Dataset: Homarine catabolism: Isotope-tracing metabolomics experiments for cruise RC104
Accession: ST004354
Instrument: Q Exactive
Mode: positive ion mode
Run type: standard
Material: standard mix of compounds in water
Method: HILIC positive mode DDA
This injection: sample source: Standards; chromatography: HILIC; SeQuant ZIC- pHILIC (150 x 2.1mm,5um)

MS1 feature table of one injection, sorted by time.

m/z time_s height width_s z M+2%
199.1806 659 7.8e3 31 - -
345.9159 659 6.7e3 13 - -
100.0397 661 1.2e4 34 - -
164.1773 661 1.1e4 20 - -
322.2148 661 9.5e3 16 - -
163.9562 661 8.2e3 22 - -
345.9418 662 1.1e4 37 - -
142.0481 662 1.0e4 54 - -
180.9976 662 8.2e3 28 - -
244.1179 662 6.9e3 7 - -
220.0638 664 3.2e4 18 - -
280.0455 664 1.2e4 15 - -
215.0884 664 1.2e4 31 - -
162.1125 664 1.2e4 23 - -
409.9842 664 7.6e3 19 - -
180.0618 665 2.8e4 18 - -
224.0880 665 1.3e4 15 - -
196.0394 665 6.8e3 13 - -
225.9841 666 1.3e4 33 - -
315.1036 666 1.3e4 20 - -
182.0275 666 1.3e4 18 - -
414.9805 666 1.2e4 53 - -
264.0679 666 1.1e4 8 - -
122.6884 666 9.9e3 23 - -
103.0870 666 9.5e3 15 - -
289.9583 666 9.3e3 11 - -
253.9523 666 8.9e3 11 - -
99.1002 666 7.7e3 19 - -
272.1426 666 7.6e3 25 - -
94.0530 666 7.2e3 21 - -
273.1266 666 6.8e3 19 - -
168.0254 668 1.2e4 35 - -
107.0607 668 9.1e3 14 - -
123.1130 668 7.1e3 10 - -
278.1234 669 2.4e4 25 - -
398.9674 669 1.3e4 39 - -
274.0896 669 1.1e4 19 - -
90.5264 669 9.9e3 14 - -
140.1263 669 8.7e3 33 - -
263.0338 669 7.6e3 10 - -
102.5359 671 1.2e4 31 - -
98.0798 671 1.0e4 47 - -
123.3939 671 9.5e3 33 - -
144.0518 671 9.0e3 34 - -
167.0433 671 8.8e3 14 - -
183.0324 671 8.7e3 51 - -
304.9930 671 8.4e3 14 - -
222.9526 672 9.1e3 31 - -
269.9738 672 8.8e3 25 - -
170.1288 672 7.9e3 25 - -
206.9340 672 7.8e3 22 - -
161.9988 672 7.7e3 10 - -
285.2001 672 7.7e3 7 - -
123.0491 674 3.5e4 41 - -
396.9701 674 3.4e4 125 1 -
180.0731 674 2.3e4 19 - -
250.0921 674 1.1e4 14 - -
139.0282 674 9.4e3 22 - -
368.9577 674 9.3e3 45 - -
99.0445 676 1.5e4 12 - -
159.0077 676 7.6e3 14 - -
301.9519 677 8.1e3 16 - -
308.9903 677 6.8e3 12 - -
181.0779 679 1.3e4 17 - -
196.9753 679 1.1e4 121 - -
352.9802 680 1.1e4 51 - -
135.1016 680 9.3e3 12 - -
234.1853 680 8.9e3 10 - -
223.0965 680 8.3e3 38 - -
299.0549 681 2.8e4 17 - -
285.0750 681 1.3e4 16 - -
324.2168 681 1.1e4 47 - -
418.9518 681 9.9e3 65 - -
312.1164 682 3.5e4 14 - -
236.0880 682 3.4e4 18 - -
242.0634 682 3.3e4 15 - -
305.0593 682 3.1e4 16 - -
363.0885 682 1.7e4 55 - -
254.9988 682 1.5e4 39 - -
363.0498 682 1.4e4 18 - -
375.1124 682 1.0e4 23 - -
158.0812 682 9.9e3 11 - -
99.0921 682 8.4e3 21 - -
106.0379 682 7.8e3 9 - -
328.0814 684 2.1e4 17 - -
132.4694 684 1.9e4 13 - -
330.1145 684 1.9e4 17 - -
115.0505 684 1.3e4 18 - -
159.0304 684 1.1e4 23 - -
364.0839 684 1.1e4 14 - -
141.0051 684 1.1e4 34 - -
438.9978 684 1.0e4 32 - -
83.0381 684 8.3e3 18 - -
184.0734 685 2.9e4 17 - -
203.1152 685 2.1e4 22 - -
337.0834 685 1.6e4 14 - -
380.0613 685 1.3e4 13 - -
60.0674 685 1.2e4 11 - -
153.9933 685 1.2e4 27 - -
246.0973 685 1.2e4 16 - -
89.0715 685 8.8e3 48 - -
129.1024 685 8.3e3 31 - -
320.0718 686 2.6e4 18 - -
287.1713 686 2.5e4 15 - -
362.0836 686 2.4e4 12 - -
98.9846 686 1.6e4 29 - -
215.0891 686 1.6e4 19 - -
323.1035 686 1.4e4 11 - -
115.9643 686 1.4e4 94 - -
439.9942 686 1.4e4 61 - -
215.1025 686 1.3e4 10 - -
353.1304 686 1.3e4 13 - -
125.0000 686 1.1e4 14 - -
291.1315 686 1.1e4 13 - -
392.0763 686 1.1e4 12 - -
296.0569 686 1.0e4 11 - -
135.0475 688 2.2e4 32 - -
190.1299 688 1.9e4 13 - -
245.1131 688 1.8e4 13 - -
284.1063 688 1.8e4 16 - -
259.1072 688 1.7e4 17 - -
161.0921 688 1.6e4 13 - -
132.0562 688 1.4e4 12 - -
242.1134 688 1.4e4 14 - -
252.0681 688 1.3e4 12 - -
198.1278 688 9.7e3 41 - -
126.0350 688 9.6e3 20 - -
101.0795 688 8.9e3 10 - -
148.0968 688 8.6e3 28 - -
84.0814 688 8.5e3 9 - -
140.0043 689 3.5e4 117 - -
132.0494 689 2.5e4 10 - -
141.0139 689 2.1e4 342 - -
379.0963 689 2.0e4 16 - -
132.0935 689 1.9e4 14 - -
134.0772 689 1.8e4 17 - -
117.1389 689 1.5e4 44 - -
87.0558 689 1.1e4 11 - -
99.5316 689 1.1e4 63 - -
256.2633 689 9.7e3 25 - -
123.0152 689 8.0e3 118 - -
132.4701 690 3.5e4 10 - -
271.0080 690 2.0e4 138 - -
179.0540 690 1.4e4 81 - -
130.1341 690 1.3e4 28 - -
352.2594 690 1.1e4 148 - -
99.0408 690 1.1e4 46 - -
542.9401 690 9.9e3 28 - -
234.1337 690 7.2e3 14 - -
368.9577 692 1.1e4 83 - -
166.1226 692 1.1e4 28 - -
149.0135 692 9.9e3 70 - -
109.0764 692 8.1e3 59 - -
123.0657 692 7.5e3 113 - -
107.0607 692 6.8e3 29 - -
142.0020 693 1.7e4 32 - -
114.9556 693 1.6e4 37 - -
184.0567 693 1.4e4 12 - -
453.9741 693 1.3e4 126 - -
162.1277 693 1.1e4 67 - -
208.1697 693 8.4e3 13 - -
199.1694 693 7.8e3 16 - -
322.2147 694 1.7e4 17 - -
201.0014 694 1.2e4 57 - -
195.0879 694 1.1e4 50 - -
123.3940 694 9.9e3 58 - -
225.9841 694 8.7e3 16 - -
95.0860 694 8.5e3 15 - -
222.9526 694 7.4e3 47 - -
160.0228 694 7.2e3 16 - -
314.0007 695 3.5e4 179 - -
424.2176 695 3.1e4 15 - -
122.6884 695 1.2e4 59 - -
212.9384 695 1.2e4 33 - -
65.0267 695 9.6e3 41 - -
178.0826 695 7.6e3 11 - -
245.9686 697 1.1e4 38 - -
204.1231 697 8.7e3 21 - -
77.0393 697 7.1e3 21 - -
468.9052 697 6.7e3 21 - -
199.9933 698 1.2e4 15 - -
224.9874 698 8.7e3 12 - -
498.9504 698 7.3e3 10 - -
177.0547 700 8.9e3 8 - -
122.9701 700 8.4e3 12 - -
254.9657 700 7.5e3 18 - -
103.0870 700 7.5e3 22 - -
217.0050 701 1.9e4 16 - -
182.1653 701 1.1e4 26 - -
97.0401 701 9.9e3 33 - -
558.9177 701 9.7e3 5 - -
324.2169 701 8.5e3 53 - -
324.9679 701 8.0e3 8 - -
96.0449 701 7.9e3 19 - -
289.9583 701 7.6e3 20 - -
261.1433 701 6.8e3 13 - -
229.9499 702 1.5e4 76 - -
259.0178 702 1.5e4 8 - -
307.9563 702 1.4e4 61 - -
294.1546 702 1.0e4 14 - -
